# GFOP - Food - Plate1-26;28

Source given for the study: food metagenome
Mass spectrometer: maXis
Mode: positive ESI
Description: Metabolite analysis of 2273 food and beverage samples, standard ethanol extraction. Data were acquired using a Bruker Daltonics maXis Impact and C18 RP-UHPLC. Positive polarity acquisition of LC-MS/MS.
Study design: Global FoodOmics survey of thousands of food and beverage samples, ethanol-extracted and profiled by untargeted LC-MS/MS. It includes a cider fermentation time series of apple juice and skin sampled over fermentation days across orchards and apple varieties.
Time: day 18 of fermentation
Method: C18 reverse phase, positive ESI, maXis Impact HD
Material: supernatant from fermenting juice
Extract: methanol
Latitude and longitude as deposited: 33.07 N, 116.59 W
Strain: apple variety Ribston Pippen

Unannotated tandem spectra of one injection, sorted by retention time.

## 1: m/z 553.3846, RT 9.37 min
115.1104 4
135.0012 3
146.9124 3
173.1560 5
298.3494 3
311.2208 3
371.2437 4
550.6312 57
551.6355 33
553.3822 100

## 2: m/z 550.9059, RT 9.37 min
146.9132 71
173.1533 100
184.8889 36
205.0674 37

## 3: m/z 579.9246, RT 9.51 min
115.1096 65
173.1507 100
203.0513 66

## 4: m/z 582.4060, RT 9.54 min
115.1115 2
146.9102 1
173.1544 3
203.0515 2
371.2395 1
505.3324 1
582.4036 100

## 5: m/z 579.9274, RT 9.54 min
115.1117 52
117.0907 32
146.9110 15
173.1521 100
174.1579 19
203.0517 32

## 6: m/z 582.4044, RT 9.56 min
81.0332 1
115.1125 2
117.0919 1
146.9125 1
173.1549 3
203.0553 2
205.0666 3
206.9341 1
236.9418 1
582.4058 100

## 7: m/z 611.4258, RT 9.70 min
115.1129 4
173.1520 4
205.0681 9
283.2653 8
611.4273 100

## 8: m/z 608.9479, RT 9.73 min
81.0312 13
115.1114 24
117.0878 12
173.1536 100
231.1961 19
310.3091 11

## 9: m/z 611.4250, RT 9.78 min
115.1136 2
117.0905 1
173.1547 5
174.1521 1
203.0549 2
205.0694 2
282.2761 1
283.2639 2
299.3070 1
310.3094 3
487.3201 1
565.5772 1
609.3743 1
611.4252 100

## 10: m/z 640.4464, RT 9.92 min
115.1119 3
173.1541 6
184.8882 2
203.0517 3
205.0686 2
283.2595 4
311.2896 2
429.2849 2
640.4485 100

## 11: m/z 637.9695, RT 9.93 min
81.0338 31
115.1114 35
173.1545 100
174.1523 27
203.0540 26
231.1968 47
283.2648 31

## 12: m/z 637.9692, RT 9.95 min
101.0967 14
115.1126 60
117.0908 31
173.1534 100
174.1561 13
175.1329 20
203.0520 24
205.0650 20
231.2014 11
232.2029 11
233.1762 15
283.2617 19
446.3248 12
